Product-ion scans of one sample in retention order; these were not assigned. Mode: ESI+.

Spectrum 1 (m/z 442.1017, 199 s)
350.821/0.103 353.878/0.143 364.725/0.043 368.845/0.419 369.830/0.115 377.876/0.041 378.888/0.060 379.850/0.284 380.833/0.102 394.760/0.037 395.869/0.081 396.851/0.030 397.844/1.000 398.841/0.285 405.777/0.083 406.846/0.045 415.822/0.208 416.799/0.047 421.731/0.036 423.808/0.229 424.829/0.153 438.235/0.032

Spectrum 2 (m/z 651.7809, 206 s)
398.116/0.247 406.803/0.223 439.711/0.386 441.855/1.000 442.892/0.390 473.084/0.254 555.900/0.547 573.023/0.265 578.147/0.188 585.959/0.241 587.336/0.312 589.243/0.197 590.102/0.356 610.031/0.208 612.089/0.260 615.269/0.418 617.398/0.188 626.397/0.300 632.069/0.436 632.990/0.191 633.244/0.294 650.272/0.338

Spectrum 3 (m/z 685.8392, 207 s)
356.930/0.423 361.022/0.303 397.993/0.391 441.792/0.763 443.692/1.000 456.808/0.427 488.960/0.359 501.897/0.353 553.050/0.433 579.678/0.288 580.993/0.285 609.803/0.354 622.986/0.708 638.978/0.384 640.928/0.598 652.272/0.340 652.928/0.397 665.957/0.462 667.223/0.522 668.048/0.325 669.175/0.598 674.711/0.312

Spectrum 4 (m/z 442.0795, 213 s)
186.928/0.366 268.273/0.505 276.772/0.486 285.991/0.828 290.023/0.517 309.960/0.575 315.027/1.000 328.088/0.632 349.960/0.373 352.929/0.644 368.787/0.613 379.937/0.508 397.812/0.739 398.881/0.587 411.178/0.969 415.147/0.375 415.845/0.308 422.053/0.407 422.772/0.384 423.210/0.334 423.863/0.747 424.875/0.385

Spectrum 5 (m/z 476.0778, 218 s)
193.959/0.024 207.928/0.034 246.241/0.025 288.866/0.024 399.868/0.038 410.741/0.024 414.973/0.085 415.997/0.024 432.835/0.021 433.772/0.028 435.866/0.032 437.903/0.073 438.910/0.133 439.954/0.045 440.878/0.055 448.805/0.038 456.084/0.037 458.339/0.031 459.093/1.000 460.010/0.189 460.169/0.039

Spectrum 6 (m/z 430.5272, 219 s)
128.928/0.928 207.021/0.354 208.990/0.347 233.835/0.342 234.959/0.493 272.900/0.359 284.022/0.353 292.931/0.487 309.979/0.927 313.126/0.653 330.834/0.652 337.988/0.681 341.053/0.460 350.992/0.435 370.147/0.414 371.753/0.582 383.804/0.777 388.841/0.380 393.990/0.384 404.479/1.000 411.960/0.414 413.004/0.570

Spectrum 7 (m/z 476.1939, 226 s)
148.959/0.088 353.054/0.164 356.115/0.082 360.803/0.198 377.084/0.140 396.928/0.170 410.928/0.112 414.834/0.141 416.834/0.288 417.931/0.248 420.167/0.236 422.897/0.094 430.933/0.313 433.022/0.297 433.866/0.102 434.991/0.195 439.054/0.142 448.495/0.122 455.980/0.260 459.006/1.000 459.238/0.532 460.178/0.138

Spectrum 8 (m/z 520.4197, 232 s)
174.991/0.216 309.017/0.187 310.990/0.158 338.022/0.146 377.803/0.153 388.742/0.141 399.857/0.241 408.380/0.384 429.273/0.147 451.962/0.194 458.806/0.197 482.897/0.320 483.837/0.246 486.185/0.177 493.772/0.179 500.139/1.000 500.931/0.144 501.874/0.339 502.681/0.272 503.130/0.723 504.123/0.597 507.553/0.173

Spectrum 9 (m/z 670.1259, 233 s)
338.016/0.412 345.991/0.432 394.059/0.604 398.741/0.578 422.460/1.000 441.708/0.530 490.147/0.462 507.835/0.414 527.993/0.425 544.022/0.680 553.866/0.435 588.991/0.431 593.709/0.420 597.710/0.504 614.086/0.558 621.896/0.658 638.210/0.489 639.053/0.542 650.173/0.495 651.134/0.540 651.372/0.436 651.805/0.447

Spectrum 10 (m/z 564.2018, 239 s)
288.022/0.055 295.049/0.110 320.092/0.046 335.994/0.041 367.772/0.062 395.880/0.057 431.959/0.070 459.092/0.079 488.727/0.081 488.998/0.071 513.991/0.047 517.959/0.050 525.958/0.094 530.115/0.039 532.464/0.071 543.945/0.068 544.292/0.092 546.115/0.159 546.679/0.046 547.171/1.000 548.157/0.216 561.678/0.053

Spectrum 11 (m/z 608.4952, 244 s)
174.803/0.037 221.991/0.032 311.011/0.053 327.110/0.037 353.991/0.044 365.959/0.037 386.866/0.073 462.997/0.057 503.174/0.049 533.147/0.032 545.148/0.050 548.522/0.032 554.991/0.034 572.028/0.050 573.166/0.058 576.835/0.037 587.978/0.031 589.165/0.120 590.765/0.072 591.252/1.000 592.212/0.184 600.689/0.035

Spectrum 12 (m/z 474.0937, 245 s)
158.899/0.084 187.115/0.089 239.834/0.086 246.921/0.263 247.114/0.095 251.960/0.131 279.023/0.198 304.993/0.094 307.959/0.104 308.337/0.095 310.953/1.000 311.947/0.351 337.978/0.170 338.991/0.095 371.835/0.103 376.464/0.105 385.772/0.094 413.053/0.103 418.771/0.081 448.772/0.098 456.023/0.240 456.902/0.128

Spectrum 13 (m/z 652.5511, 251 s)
353.020/0.049 376.119/0.085 378.803/0.059 380.957/0.047 397.064/0.092 403.897/0.059 547.234/0.106 557.897/0.049 558.126/0.077 575.049/0.040 586.994/0.064 591.212/0.079 605.185/0.046 616.148/0.064 617.232/0.049 620.170/0.055 632.027/0.062 633.043/0.046 634.260/0.148 635.292/1.000 636.025/0.109 636.270/0.330

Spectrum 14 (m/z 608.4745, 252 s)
231.863/0.203 262.928/0.242 294.982/0.202 308.791/0.172 335.907/0.226 337.051/0.385 409.209/0.160 423.928/0.170 504.897/0.195 545.070/0.172 546.103/0.454 560.143/0.184 561.040/0.254 570.120/0.346 571.022/0.335 588.028/0.608 588.192/0.170 589.102/1.000 590.138/0.461 590.703/0.143 590.960/0.276 591.200/0.352

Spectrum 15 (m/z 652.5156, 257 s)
311.022/0.215 366.741/0.275 409.870/0.262 519.148/0.258 547.241/0.238 588.023/0.209 589.022/0.198 594.191/0.208 604.367/0.192 614.160/0.281 615.205/0.225 616.051/0.396 616.969/0.190 623.546/0.194 625.085/0.238 632.195/0.581 632.919/0.235 633.253/0.273 634.152/0.340 635.270/1.000 636.168/0.321 642.960/0.190

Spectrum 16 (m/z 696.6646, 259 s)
283.022/0.203 404.867/0.185 439.866/0.173 474.053/0.172 504.865/0.159 527.030/0.255 545.007/0.174 600.181/0.155 604.210/0.212 607.147/0.188 613.928/0.186 618.866/0.369 632.678/0.186 652.288/0.149 656.523/0.330 659.147/0.337 660.212/0.224 669.937/0.206 676.863/0.144 677.313/0.140 678.092/0.315 679.354/1.000

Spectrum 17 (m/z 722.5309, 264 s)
336.866/0.026 395.930/0.029 414.174/0.136 435.859/0.031 460.210/0.030 558.024/0.039 558.218/0.048 576.315/0.297 577.254/0.091 578.292/0.038 594.589/0.026 642.748/0.025 661.273/0.047 666.210/0.028 667.337/0.027 678.303/0.032 683.053/0.032 690.033/0.047 704.408/1.000 705.424/0.355 706.337/0.046 720.396/0.058

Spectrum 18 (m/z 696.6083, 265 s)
377.914/0.289 426.929/0.310 483.864/0.265 487.007/0.311 557.983/0.347 571.022/0.328 583.298/0.295 595.272/0.235 643.018/0.277 648.834/0.270 649.301/0.281 650.088/0.402 651.727/0.382 659.159/0.798 660.903/0.303 662.428/0.465 666.493/0.313 670.366/0.267 676.146/0.954 677.189/0.865 678.152/1.000 679.248/0.549

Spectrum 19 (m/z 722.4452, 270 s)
484.963/0.360 511.897/0.228 525.934/0.260 568.016/0.285 576.225/0.856 577.295/0.235 581.534/0.289 627.990/0.232 639.272/0.230 644.900/0.226 645.081/0.323 675.615/0.292 676.956/0.667 684.114/0.239 685.149/0.287 702.259/0.289 702.943/0.257 704.379/1.000 704.557/0.407 705.545/0.257 709.834/0.244 720.442/0.464

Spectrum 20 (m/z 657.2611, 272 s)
362.821/0.046 445.053/0.086 487.998/0.068 501.986/0.103 503.976/0.110 521.021/0.044 525.053/0.071 591.934/0.063 594.049/0.054 594.878/0.059 608.149/0.042 610.018/0.061 613.941/0.042 620.236/0.068 621.126/0.216 621.773/0.040 625.034/0.053 637.089/0.301 637.891/0.052 638.198/0.055 639.155/1.000 640.139/0.373

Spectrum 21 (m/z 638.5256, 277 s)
529.980/0.039 530.973/0.025 553.948/0.024 561.979/0.021 571.973/0.075 573.011/0.136 574.033/0.036 588.056/0.063 589.119/0.026 590.010/1.000 590.952/0.352 592.016/0.057 603.064/0.035 620.014/0.027 621.040/0.155 622.042/0.028

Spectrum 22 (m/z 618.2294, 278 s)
297.005/0.038 298.022/0.040 323.002/0.036 356.936/0.203 460.064/0.046 479.043/0.048 481.035/1.000 482.073/0.172 485.952/0.086 487.044/0.036 488.019/0.259 489.138/0.077 541.130/0.032 560.084/0.053 580.020/0.030 581.133/0.063 582.036/0.036 583.025/0.034 598.180/0.051 599.121/0.322 600.101/0.197 601.184/0.118

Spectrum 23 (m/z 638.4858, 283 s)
269.954/0.138 455.020/0.079 456.054/0.092 460.994/0.093 485.933/0.165 501.052/0.081 502.027/0.103 504.715/0.051 514.979/0.101 516.089/0.063 561.973/0.081 571.956/0.059 572.947/0.096 589.962/0.673 590.966/0.180 617.473/0.062 618.201/1.000 619.045/0.102 619.261/0.076 620.070/0.153 620.222/0.070 621.097/0.371

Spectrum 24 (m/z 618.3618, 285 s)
297.063/0.078 315.036/0.048 356.994/0.222 357.886/0.061 363.968/0.052 452.850/0.056 459.942/0.084 478.930/0.121 480.071/0.050 481.028/1.000 481.947/0.088 482.127/0.058 488.011/0.452 488.976/0.145 570.022/0.055 572.070/0.057 582.001/0.076 582.307/0.082 599.094/0.079 599.987/0.061 600.967/0.050 601.167/0.093

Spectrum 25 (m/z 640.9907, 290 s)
277.774/0.021 460.095/0.065 461.026/0.028 485.983/0.385 487.046/0.115 488.003/0.247 488.413/0.027 488.949/0.059 489.293/0.029 503.950/0.051 567.268/0.021 616.366/0.022 621.046/0.037 622.184/0.060 623.133/1.000 624.120/0.116 624.256/0.024

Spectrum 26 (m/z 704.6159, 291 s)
374.903/0.303 477.875/0.394 524.709/0.302 558.222/1.000 558.526/0.258 560.342/0.454 575.116/0.221 594.210/0.267 606.838/0.314 621.869/0.319 633.179/0.224 639.022/0.302 639.945/0.649 640.991/0.331 653.335/0.219 658.144/0.210 667.928/0.307 684.120/0.495 684.359/0.287 685.273/0.364 686.286/0.284 687.283/0.328

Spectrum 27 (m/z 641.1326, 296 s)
299.004/0.103 351.001/0.197 351.921/0.064 364.890/0.102 459.995/0.209 461.149/0.078 462.083/0.075 485.995/0.708 487.029/0.242 488.036/0.447 489.004/0.134 497.034/0.081 503.045/0.351 503.952/0.083 504.989/0.084 581.838/0.059 604.057/0.060 620.155/0.065 621.132/0.669 622.164/0.372 623.191/1.000 624.209/0.200

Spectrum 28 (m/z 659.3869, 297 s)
311.979/0.065 333.928/0.053 335.981/0.084 378.072/0.065 479.740/0.046 508.928/0.047 573.028/0.056 582.186/0.068 584.991/0.052 622.193/0.134 622.694/0.095 623.095/0.154 624.056/0.109 624.327/0.092 639.176/0.381 639.597/0.056 640.217/0.171 641.146/1.000 641.899/0.070 642.163/0.248 642.558/0.070 648.928/0.054

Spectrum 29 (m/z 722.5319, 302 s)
382.077/0.111 414.111/0.420 415.220/0.089 561.041/0.109 566.022/0.098 574.431/0.144 576.349/1.000 577.212/0.097 577.386/0.099 578.275/0.113 658.122/0.133 663.208/0.104 665.834/0.130 685.398/0.090 686.063/0.304 702.147/0.156 702.368/0.180 703.101/0.135 703.332/0.180 704.489/0.788 705.417/0.192 720.525/0.092

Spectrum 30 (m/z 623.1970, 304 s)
270.052/0.187 271.055/0.172 291.803/0.171 350.678/0.188 363.835/0.168 455.049/0.238 459.932/0.249 461.998/0.247 481.303/0.165 486.032/1.000 505.048/0.361 542.991/0.166 557.928/0.188 570.397/0.258 579.180/0.159 581.090/0.235 581.648/0.164 603.272/0.170 603.965/0.163 604.188/0.321 605.034/0.400 606.236/0.186

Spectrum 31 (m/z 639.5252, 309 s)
295.964/0.122 307.879/0.094 309.840/0.085 350.923/0.359 351.955/0.083 411.859/0.128 428.985/0.175 430.024/0.122 430.989/0.084 459.987/0.167 469.120/0.091 485.973/1.000 487.080/0.230 503.026/0.101 503.973/0.748 504.160/0.142 505.015/0.312 533.091/0.093 565.077/0.141 604.080/0.132 621.173/0.918 622.145/0.647

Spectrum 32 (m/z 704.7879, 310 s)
362.157/0.066 363.167/0.057 364.160/0.459 365.191/0.100 378.083/0.141 379.127/0.131 380.137/0.266 394.235/0.058 395.165/0.068 396.094/0.110 396.452/0.038 397.235/0.046 398.209/0.276 419.991/0.037 558.257/0.393 559.345/0.143 560.328/1.000 667.147/0.038 673.115/0.062 685.192/0.049 686.908/0.049 688.276/0.057

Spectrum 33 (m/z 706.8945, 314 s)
380.149/0.054 398.162/0.328 399.164/0.077 560.334/1.000 561.313/0.382 562.268/0.045

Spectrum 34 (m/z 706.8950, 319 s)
380.148/0.050 398.177/0.369 399.180/0.103 560.325/1.000 561.296/0.321 562.337/0.068 704.423/0.044

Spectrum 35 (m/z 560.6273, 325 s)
226.871/0.103 274.960/0.125 297.988/0.136 352.116/0.109 365.867/0.135 367.084/0.168 380.149/0.368 398.149/1.000 399.109/0.324 414.430/0.180 432.891/0.334 468.991/0.101 470.991/0.149 504.897/0.101 508.127/0.211 516.961/0.122 528.157/0.291 529.055/0.251 540.946/0.122 541.319/0.140 542.287/0.147 544.158/0.256

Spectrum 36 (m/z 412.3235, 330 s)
140.935/0.195 141.086/0.126 155.959/0.247 170.928/0.144 186.084/1.000 194.803/0.177 195.030/0.129 228.896/0.148 296.022/0.283 299.959/0.178 305.052/0.123 317.053/0.196 332.959/0.217 334.013/0.161 337.919/0.178 349.081/0.269 351.802/0.229 365.085/0.148 375.443/0.141 393.038/0.832 394.127/0.122 410.231/0.511

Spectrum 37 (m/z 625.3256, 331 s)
363.951/0.041 460.042/0.104 461.075/0.036 462.058/0.029 486.028/0.037 488.021/1.000 488.962/0.236

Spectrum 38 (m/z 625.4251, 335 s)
200.911/0.066 272.015/0.035 363.930/0.153 364.944/0.051 460.007/0.142 461.053/0.037 462.058/0.202 463.009/0.053 488.005/1.000 488.987/0.245

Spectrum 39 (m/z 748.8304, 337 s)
380.120/0.128 398.145/0.638 413.099/0.091 426.107/0.193 440.071/0.108 542.230/0.108 560.309/1.000 561.295/0.497 562.231/0.145 588.307/0.996 589.328/0.309 602.425/0.457 603.219/0.117 606.428/0.104 618.507/0.078 670.477/0.076 688.385/0.754 689.343/0.100 728.289/0.148 730.086/0.097 730.387/0.077 731.272/0.083

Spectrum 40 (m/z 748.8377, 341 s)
301.069/0.273 356.084/0.252 373.150/0.272 374.023/0.350 398.151/0.338 426.320/0.302 560.280/1.000 588.313/0.593 602.161/0.423 670.380/0.346 684.929/0.326 687.238/0.729 688.389/0.830 688.880/0.330 700.272/0.299 701.068/0.266 715.277/0.336 717.378/0.380 728.328/0.379 729.364/0.595 731.376/0.272 745.963/0.283

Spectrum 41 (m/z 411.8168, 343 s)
184.967/0.346 193.990/0.325 196.974/0.224 198.084/0.278 226.991/0.205 234.102/0.271 235.054/0.322 282.940/0.228 294.866/0.436 322.240/0.360 349.084/0.287 373.835/0.303 375.084/0.292 382.113/0.427 382.897/0.303 384.682/1.000 392.990/0.212 394.098/0.607 395.066/0.852 397.003/0.203 397.202/0.208 410.183/0.556

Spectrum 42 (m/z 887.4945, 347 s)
319.928/0.341 362.001/0.269 455.015/0.378 505.842/0.272 558.179/0.356 629.246/0.255 716.422/0.297 794.772/0.327 803.221/0.393 807.178/1.000 820.414/0.656 821.292/0.302 823.528/0.298 824.254/0.424 838.253/0.311 839.337/0.274 846.914/0.292 866.960/0.414 868.351/0.799 868.965/0.332 876.086/0.273 881.334/0.283

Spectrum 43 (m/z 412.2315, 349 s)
169.084/0.237 208.804/0.388 212.803/0.290 256.990/0.392 290.772/0.301 292.990/0.249 302.926/0.303 309.960/0.342 323.074/0.604 324.890/0.289 330.897/0.369 348.084/0.276 350.745/0.541 373.959/0.306 375.013/0.270 382.034/0.410 386.990/0.281 393.131/1.000 394.053/0.400 394.992/0.610 395.959/0.441 409.835/0.342

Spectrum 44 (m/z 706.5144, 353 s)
362.068/0.286 363.028/0.217 366.193/0.128 380.166/0.118 398.087/0.297 399.228/0.069 460.022/0.051 560.322/1.000 561.343/0.273 562.245/0.085 596.179/0.053 625.142/0.090 631.772/0.070 658.059/0.058 670.215/0.111 672.432/0.126 673.292/0.069 687.199/0.071 687.434/0.075 687.905/0.055 688.229/0.119 689.346/0.089

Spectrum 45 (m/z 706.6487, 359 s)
361.983/0.206 364.028/0.569 365.068/0.137 366.179/0.062 367.080/0.050 395.881/0.067 398.125/0.344 399.205/0.114 402.991/0.064 559.522/0.069 560.345/1.000 561.329/0.415 624.054/0.121 644.089/0.051 660.235/0.085 668.159/0.058 686.057/0.211 687.447/0.056 688.327/0.066 689.397/0.075 690.927/0.048 696.116/0.057

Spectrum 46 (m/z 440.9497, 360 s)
191.136/0.135 248.952/0.122 267.091/0.287 297.120/0.138 315.147/0.156 322.950/0.124 324.961/0.199 365.052/0.621 367.131/0.212 380.994/0.122 386.133/0.183 391.181/0.150 394.128/0.269 403.076/0.143 405.067/0.319 411.106/0.224 412.071/0.206 421.047/1.000 421.827/0.177 422.052/0.151 423.081/0.733 424.071/0.203

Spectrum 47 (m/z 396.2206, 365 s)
117.047/0.266 126.076/0.389 131.008/0.164 150.100/0.333 152.003/0.238 155.009/0.277 169.039/0.398 194.986/0.147 209.016/0.139 209.959/0.148 232.022/0.202 235.116/0.147 250.982/0.239 269.030/0.510 323.947/0.180 324.178/0.172 352.929/0.269 377.107/0.443 378.988/0.319 380.143/0.509 381.168/1.000 394.085/0.158

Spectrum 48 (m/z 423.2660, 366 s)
173.041/0.213 230.990/0.120 237.013/0.121 264.816/0.103 265.095/0.136 306.982/0.187 309.073/0.113 323.020/0.237 324.080/0.135 334.998/0.749 335.978/0.149 341.009/0.108 359.243/0.130 364.959/0.116 375.174/0.306 379.147/0.115 382.928/0.106 385.032/0.115 387.013/0.198 403.065/0.363 405.078/1.000 406.126/0.458

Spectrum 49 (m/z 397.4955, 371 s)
128.985/0.427 156.979/0.403 159.115/0.440 171.896/0.364 185.030/0.371 187.129/0.355 196.986/0.738 243.143/0.649 248.991/0.585 253.045/0.502 254.209/0.386 289.837/0.488 314.928/0.372 342.959/0.448 360.985/0.394 373.026/0.417 378.935/0.657 379.247/0.506 379.897/0.521 380.214/0.430 382.098/1.000 383.147/0.358

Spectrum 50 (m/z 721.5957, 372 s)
379.959/0.278 380.157/0.398 395.103/0.339 408.710/0.251 414.273/0.290 443.866/0.226 559.461/0.224 605.147/0.253 606.363/0.387 624.213/0.235 640.431/0.267 664.084/0.258 676.195/0.374 685.188/0.619 701.055/0.292 701.271/0.355 701.816/0.538 702.357/1.000 703.280/0.489 704.144/0.257 704.454/0.479 705.281/0.224

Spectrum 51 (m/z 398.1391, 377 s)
150.116/0.241 175.053/0.254 177.022/0.281 187.053/0.227 235.084/0.141 256.241/0.338 257.790/0.162 287.112/0.354 302.272/0.253 315.147/0.162 317.084/0.140 322.897/0.114 331.803/0.145 366.773/0.198 367.027/0.264 370.990/0.145 377.746/0.336 379.077/0.506 380.124/0.262 380.834/1.000 396.082/0.528 396.196/0.132

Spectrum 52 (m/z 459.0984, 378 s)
133.108/0.244 172.991/0.276 182.988/0.230 203.054/0.289 241.032/0.258 267.062/0.392 268.098/0.285 277.059/0.310 285.114/0.284 295.088/0.489 313.103/0.524 331.071/0.697 365.095/0.236 377.088/0.243 383.144/0.258 405.072/0.519 411.146/0.430 413.033/0.246 421.130/0.229 423.075/1.000 439.059/0.507 441.068/0.907

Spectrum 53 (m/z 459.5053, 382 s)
234.990/0.150 267.067/0.202 284.983/0.280 297.072/0.260 300.994/0.235 328.970/0.187 349.021/0.181 380.945/0.210 383.089/0.221 399.178/0.183 405.102/0.174 407.108/0.190 411.072/0.151 413.042/0.250 421.120/0.366 423.090/0.360 424.089/0.173 424.958/0.219 439.103/1.000 440.134/0.619 441.074/0.727 442.119/0.174

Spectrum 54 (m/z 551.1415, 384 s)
265.084/0.320 280.922/0.231 343.408/0.246 362.007/0.251 390.897/0.121 403.770/0.147 422.307/0.140 451.960/0.124 456.807/0.206 463.890/0.318 466.015/0.180 467.196/0.146 467.960/0.125 475.974/0.167 513.847/0.241 519.139/0.208 530.962/0.254 531.258/0.794 532.516/0.349 533.245/1.000 534.137/0.358 539.816/0.138

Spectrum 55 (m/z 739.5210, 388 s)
239.866/0.114 253.081/0.188 317.085/0.166 380.081/1.000 381.012/0.138 394.772/0.114 443.835/0.133 494.053/0.149 573.991/0.114 589.032/0.133 593.686/0.127 600.173/0.279 650.679/0.250 671.835/0.265 679.176/0.113 691.151/0.125 702.898/0.107 703.321/0.136 719.365/0.167 720.301/0.260 721.383/0.262 722.193/0.130

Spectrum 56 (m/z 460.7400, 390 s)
215.014/0.105 227.084/0.115 296.066/0.117 314.971/0.167 333.060/0.129 379.140/0.136 395.053/0.183 397.076/0.305 405.040/0.190 405.341/0.139 406.102/0.174 407.057/0.367 423.150/0.348 424.176/0.127 425.051/0.583 425.176/0.149 426.228/0.108 434.053/0.138 441.068/1.000 441.993/0.184 442.191/0.182 443.144/0.581

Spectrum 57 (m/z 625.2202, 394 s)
292.959/0.103 324.972/0.259 328.001/0.103 350.925/0.315 379.209/0.112 459.963/0.125 462.004/0.274 462.239/0.346 488.041/1.000 488.992/0.251 505.113/0.116 512.959/0.106 538.554/0.136 542.991/0.164 561.226/0.112 577.085/0.211 579.180/0.128 589.179/0.155 605.352/0.204 605.967/0.135 606.172/0.188 606.793/0.118

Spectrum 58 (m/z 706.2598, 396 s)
347.835/0.204 398.288/0.107 406.055/0.130 520.116/0.101 560.308/1.000 561.357/0.148 591.242/0.103 620.991/0.131 622.433/0.160 623.147/0.161 626.709/0.108 628.893/0.109 630.244/0.281 631.302/0.118 670.078/0.191 674.335/0.268 675.713/0.190 686.141/0.264 686.394/0.238 687.232/0.298 688.008/0.123 689.229/0.168

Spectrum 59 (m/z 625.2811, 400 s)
237.991/0.196 448.679/0.183 483.939/0.399 486.022/0.164 488.031/1.000 523.022/0.232 544.097/0.205 561.087/0.257 564.233/0.345 567.147/0.201 571.956/0.332 578.179/0.411 579.167/0.163 587.262/0.235 592.022/0.202 594.898/0.202 601.997/0.296 605.240/0.350 605.473/0.242 606.306/0.147 608.276/0.261 623.528/0.149

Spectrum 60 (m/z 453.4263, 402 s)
205.173/0.237 217.050/0.173 251.049/0.217 303.067/0.374 336.999/0.217 349.059/0.325 361.048/0.208 375.057/0.224 377.157/0.227 381.131/0.236 393.139/0.187 394.163/0.244 407.054/0.242 417.112/0.214 421.030/0.319 432.401/0.332 433.029/0.556 433.190/0.404 435.000/1.000 435.216/0.552 436.035/0.226 436.959/0.174

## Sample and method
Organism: Fungi
Acquired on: amaZon X
Preparation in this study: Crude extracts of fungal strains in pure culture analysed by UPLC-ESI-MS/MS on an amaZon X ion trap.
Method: UPLC-ESI-MS/MS, amaZon X
Setting: root endosphere isolate
Material: crude extract of pure fungal culture
Title: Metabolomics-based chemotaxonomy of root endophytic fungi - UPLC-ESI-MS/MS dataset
